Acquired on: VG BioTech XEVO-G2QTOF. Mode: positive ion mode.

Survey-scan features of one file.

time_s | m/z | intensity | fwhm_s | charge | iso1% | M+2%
362 | 531.223 | 7.7e2 | 3 | - | - | -
362 | 1034.479 | 5.3e2 | 1 | - | - | -
363 | 1045.479 | 9.8e2 | 3 | - | - | -
363 | 1009.551 | 7.4e2 | 2 | - | - | -
363 | 292.602 | 5.0e2 | 3 | - | - | -
363 | 988.502 | 6.8e2 | 3 | 1 | 41 | -
363 | 522.224 | 5.4e2 | 3 | - | - | -
363 | 782.356 | 1.1e3 | 3 | 1 | 61 | -
363 | 987.528 | 8.3e2 | 2 | - | - | -
363 | 263.144 | 8.2e2 | 3 | - | - | -
363 | 970.520 | 6.3e2 | 1 | - | - | -
363 | 1027.499 | 6.2e2 | 2 | - | - | -
363 | 290.606 | 6.2e2 | 2 | - | - | -
363 | 1033.494 | 5.2e2 | 1 | - | - | -
363 | 468.245 | 1.0e3 | 3 | - | - | -
363 | 1045.498 | 6.2e2 | 1 | 1 | 47 | -
363 | 781.349 | 5.7e2 | 2 | - | - | -
363 | 312.116 | 5.5e2 | 2 | - | - | -
363 | 291.603 | 1.2e3 | 3 | - | - | -
363 | 549.332 | 6.3e2 | 1 | - | - | -
364 | 469.254 | 5.2e2 | 1 | - | - | -
364 | 542.225 | 7.1e2 | 4 | - | - | -
364 | 155.070 | 5.2e2 | 2 | - | - | -
364 | 543.276 | 5.0e2 | 1 | - | - | -
364 | 193.122 | 1.3e3 | 3 | 1 | 15 | -
364 | 133.101 | 6.3e2 | 3 | - | - | -
364 | 487.253 | 1.3e3 | 1 | - | - | -
364 | 151.111 | 8.6e2 | 3 | 1 | 12 | -
364 | 546.311 | 6.3e2 | 2 | - | - | -
364 | 969.511 | 4.9e2 | 1 | - | - | -
365 | 487.270 | 8.5e2 | 1 | - | - | -
365 | 151.109 | 6.2e2 | 1 | - | - | -
365 | 282.163 | 5.5e2 | 1 | - | - | -
366 | 543.277 | 5.6e2 | 1 | 1 | 33 | 35
366 | 467.253 | 5.2e2 | 1 | - | - | -
366 | 467.233 | 8.1e2 | 1 | - | - | -
366 | 1005.507 | 9.3e2 | 1 | - | - | -
367 | 469.255 | 8.2e2 | 1 | - | - | -
367 | 453.261 | 7.2e2 | 2 | - | - | -
368 | 158.961 | 8.3e2 | 6 | - | - | -
368 | 467.233 | 1.3e3 | 2 | 1 | 29 | -
368 | 439.284 | 5.0e2 | 1 | - | - | -
368 | 467.251 | 5.1e2 | 1 | - | - | -
369 | 283.169 | 1.6e3 | 4 | 1 | 23 | -
369 | 158.002 | 6.7e2 | 6 | - | - | -
369 | 309.185 | 6.6e2 | 2 | - | - | -
369 | 201.164 | 1.2e3 | 2 | - | - | -
369 | 267.174 | 6.0e2 | 1 | - | - | -
369 | 203.179 | 1.2e3 | 7 | - | - | -
370 | 452.253 | 8.5e2 | 3 | - | - | -
370 | 309.181 | 5.8e2 | 1 | - | - | -
370 | 568.223 | 8.7e2 | 1 | - | - | -
370 | 485.256 | 1.4e3 | 1 | - | - | -
370 | 441.299 | 5.9e2 | 5 | - | - | -
370 | 487.268 | 6.3e2 | 2 | - | - | -
370 | 433.235 | 5.3e2 | 1 | - | - | -
371 | 467.233 | 8.9e2 | 1 | - | - | -
371 | 569.237 | 1.4e3 | 3 | 1 | 28 | -
371 | 550.220 | 1.5e3 | 3 | - | - | -
371 | 505.228 | 5.6e2 | 4 | - | - | -
371 | 397.132 | 1.5e3 | 3 | 1 | 21 | -
371 | 425.305 | 1.2e3 | 2 | 1 | 23 | -
372 | 443.317 | 1.3e3 | 3 | 1 | 29 | -
372 | 407.296 | 8.4e2 | 1 | 1 | 32 | -
372 | 505.219 | 5.8e2 | 1 | - | - | -
372 | 551.216 | 7.3e2 | 1 | - | - | -
372 | 520.293 | 4.9e2 | 1 | - | - | -
372 | 423.285 | 6.2e2 | 1 | - | - | -
372 | 226.181 | 5.8e2 | 2 | - | - | -
373 | 550.212 | 8.0e2 | 1 | - | - | -
373 | 569.249 | 7.0e2 | 1 | - | - | -
373 | 467.245 | 1.0e3 | 3 | 1 | 28 | -
373 | 535.236 | 7.0e2 | 2 | 1 | 29 | -
373 | 425.307 | 7.1e2 | 1 | - | - | -
373 | 487.269 | 5.3e2 | 2 | - | - | -
373 | 437.267 | 5.9e2 | 1 | - | - | -
374 | 520.287 | 5.2e2 | 1 | 1 | 47 | -
374 | 449.232 | 1.4e3 | 3 | 1 | 37 | -
374 | 301.180 | 6.7e2 | 2 | 1 | 28 | -
374 | 535.231 | 4.9e2 | 2 | - | - | -
374 | 548.318 | 8.1e2 | 4 | 1 | 23 | -
374 | 469.266 | 5.3e2 | 3 | - | - | -
374 | 615.319 | 1.1e3 | 3 | 1 | 38 | -
374 | 437.269 | 6.5e2 | 2 | - | - | -
374 | 553.250 | 6.3e2 | 1 | 1 | 28 | -
374 | 1005.532 | 5.7e2 | 2 | 1 | 80 | -
374 | 467.243 | 1.3e3 | 2 | 1 | 21 | -
374 | 265.158 | 6.2e2 | 3 | - | - | -
374 | 453.262 | 1.4e3 | 3 | 1 | 22 | -
374 | 451.243 | 1.2e3 | 3 | - | - | -
376 | 551.230 | 1.2e3 | 4 | 1 | 40 | -
376 | 203.179 | 9.1e2 | 4 | - | - | -
376 | 525.213 | 6.1e2 | 2 | - | - | -
376 | 553.245 | 5.4e2 | 2 | - | - | -
376 | 435.264 | 4.9e2 | 2 | - | - | -
376 | 551.236 | 1.2e3 | 2 | 1 | 43 | -
376 | 451.229 | 7.5e2 | 3 | - | - | -
376 | 435.249 | 8.2e2 | 5 | - | - | -
376 | 469.248 | 6.7e2 | 3 | 1 | 39 | -
376 | 123.080 | 7.9e2 | 3 | - | - | -
377 | 471.278 | 9.0e2 | 1 | 1 | 36 | -
377 | 125.096 | 8.6e2 | 3 | 1 | 14 | -
377 | 269.225 | 5.9e2 | 2 | - | - | -
377 | 471.270 | 9.4e2 | 4 | - | - | -
377 | 453.251 | 5.8e2 | 2 | 1 | 25 | -
377 | 451.244 | 8.9e2 | 1 | - | - | -
377 | 241.217 | 7.0e2 | 1 | - | - | -
377 | 205.195 | 5.2e2 | 0 | - | - | -
378 | 203.181 | 7.0e2 | 0 | - | - | -
378 | 707.348 | 5.8e2 | 2 | 1 | 53 | -
378 | 600.297 | 5.5e2 | 2 | 1 | 30 | -
379 | 267.175 | 1.2e3 | 6 | - | - | -
379 | 485.252 | 5.4e2 | 1 | - | - | -
379 | 707.378 | 6.2e2 | 1 | 1 | 59 | -
380 | 435.257 | 4.9e2 | 1 | - | - | -
380 | 467.235 | 5.0e2 | 1 | - | - | -
380 | 203.179 | 9.9e2 | 3 | - | - | -
380 | 532.335 | 5.8e2 | 1 | - | - | -
380 | 441.304 | 5.2e2 | 1 | - | - | -
381 | 527.239 | 7.1e2 | 3 | - | - | -
381 | 423.289 | 6.8e2 | 1 | - | - | -
381 | 1015.532 | 6.1e2 | 1 | - | - | -
381 | 435.252 | 1.0e3 | 3 | - | - | -
381 | 979.572 | 8.1e2 | 3 | - | - | -
381 | 506.311 | 1.1e3 | 4 | - | - | -
381 | 1015.500 | 5.7e2 | 1 | - | - | -
381 | 527.245 | 7.3e2 | 1 | - | - | -
382 | 534.346 | 1.2e3 | 2 | - | - | -
382 | 454.266 | 9.1e2 | 3 | - | - | -
382 | 551.235 | 5.4e2 | 2 | - | - | -
382 | 286.190 | 9.8e2 | 2 | - | - | -
382 | 648.339 | 5.8e2 | 1 | - | - | -
383 | 425.304 | 8.5e2 | 3 | - | - | -
383 | 534.349 | 8.4e2 | 2 | - | - | -
383 | 506.303 | 7.3e2 | 1 | 1 | 43 | -
383 | 434.244 | 5.8e2 | 1 | - | - | -
383 | 648.350 | 5.8e2 | 1 | 1 | 48 | 14
383 | 268.179 | 5.7e2 | 1 | - | - | -
384 | 614.304 | 1.4e3 | 3 | - | - | -
384 | 265.158 | 6.7e2 | 2 | - | - | -
384 | 435.247 | 4.9e2 | 1 | - | - | -
384 | 487.270 | 5.4e2 | 3 | - | - | -
384 | 975.552 | 5.3e2 | 2 | 1 | 75 | -
384 | 975.540 | 5.4e2 | 2 | 1 | 74 | -
384 | 283.170 | 1.5e3 | 3 | - | - | -
384 | 973.520 | 4.9e2 | 1 | - | - | -
384 | 532.330 | 8.7e2 | 1 | - | - | -
384 | 434.240 | 7.4e2 | 2 | - | - | -
384 | 990.555 | 4.9e2 | 1 | 1 | 56 | 52
385 | 505.287 | 5.4e2 | 1 | - | - | -
385 | 158.002 | 5.3e2 | 5 | - | - | -
385 | 504.282 | 1.1e3 | 1 | - | - | -
385 | 415.228 | 9.9e2 | 1 | - | - | -
385 | 532.341 | 5.4e2 | 1 | - | - | -
385 | 525.224 | 9.8e2 | 1 | 1 | 28 | 27
385 | 532.322 | 7.9e2 | 1 | - | - | -
386 | 505.300 | 9.9e2 | 3 | - | - | -
386 | 515.206 | 5.6e2 | 1 | - | - | -
386 | 415.223 | 5.4e2 | 1 | - | - | -
387 | 471.274 | 7.4e2 | 1 | - | - | -
387 | 452.244 | 5.6e2 | 1 | - | - | -
387 | 625.255 | 7.9e2 | 2 | - | - | -
387 | 423.291 | 6.1e2 | 3 | 1 | 37 | -
387 | 435.246 | 6.3e2 | 1 | - | - | -
387 | 467.243 | 4.9e2 | 1 | - | - | -
388 | 158.000 | 4.8e2 | 1 | - | - | -
388 | 441.298 | 6.7e2 | 2 | - | - | -
388 | 504.299 | 7.2e2 | 1 | - | - | -
389 | 158.003 | 7.3e2 | 3 | - | - | -
389 | 451.238 | 5.0e2 | 1 | - | - | -
389 | 705.348 | 5.3e2 | 1 | - | - | -
389 | 709.372 | 5.2e2 | 2 | - | - | -
389 | 433.237 | 4.8e2 | 2 | - | - | -
390 | 158.963 | 5.4e2 | 2 | - | - | -
390 | 457.293 | 1.0e3 | 2 | - | - | -
390 | 705.347 | 5.5e2 | 1 | 1 | 60 | -
390 | 705.359 | 6.2e2 | 1 | - | - | -
390 | 1015.525 | 5.6e2 | 1 | - | - | -
391 | 534.342 | 8.1e2 | 3 | - | - | -
391 | 443.314 | 5.6e2 | 3 | - | - | -
391 | 472.281 | 7.2e2 | 2 | - | - | -
391 | 283.165 | 5.0e2 | 1 | - | - | -
391 | 527.241 | 8.3e2 | 3 | 1 | 42 | -
391 | 294.194 | 1.2e3 | 1 | - | - | -
391 | 417.244 | 1.2e3 | 2 | - | - | -
391 | 437.263 | 6.9e2 | 2 | - | - | -
391 | 942.530 | 1.0e3 | 1 | - | - | -
391 | 469.257 | 9.6e2 | 4 | - | - | -
391 | 284.614 | 5.3e2 | 1 | - | - | -
392 | 171.099 | 7.0e2 | 2 | - | - | -
392 | 417.239 | 1.3e3 | 1 | 1 | 39 | -
392 | 472.274 | 1.2e3 | 2 | - | - | -
392 | 1015.504 | 5.8e2 | 3 | 1 | 60 | -
392 | 977.567 | 5.7e2 | 1 | 1 | 56 | -
392 | 1015.533 | 6.7e2 | 2 | - | - | -
392 | 143.070 | 7.2e2 | 3 | - | - | -
392 | 455.273 | 6.6e2 | 2 | - | - | -
392 | 417.244 | 9.2e2 | 2 | - | - | -
392 | 268.175 | 7.3e2 | 1 | - | - | -
392 | 942.551 | 4.8e2 | 1 | - | - | -
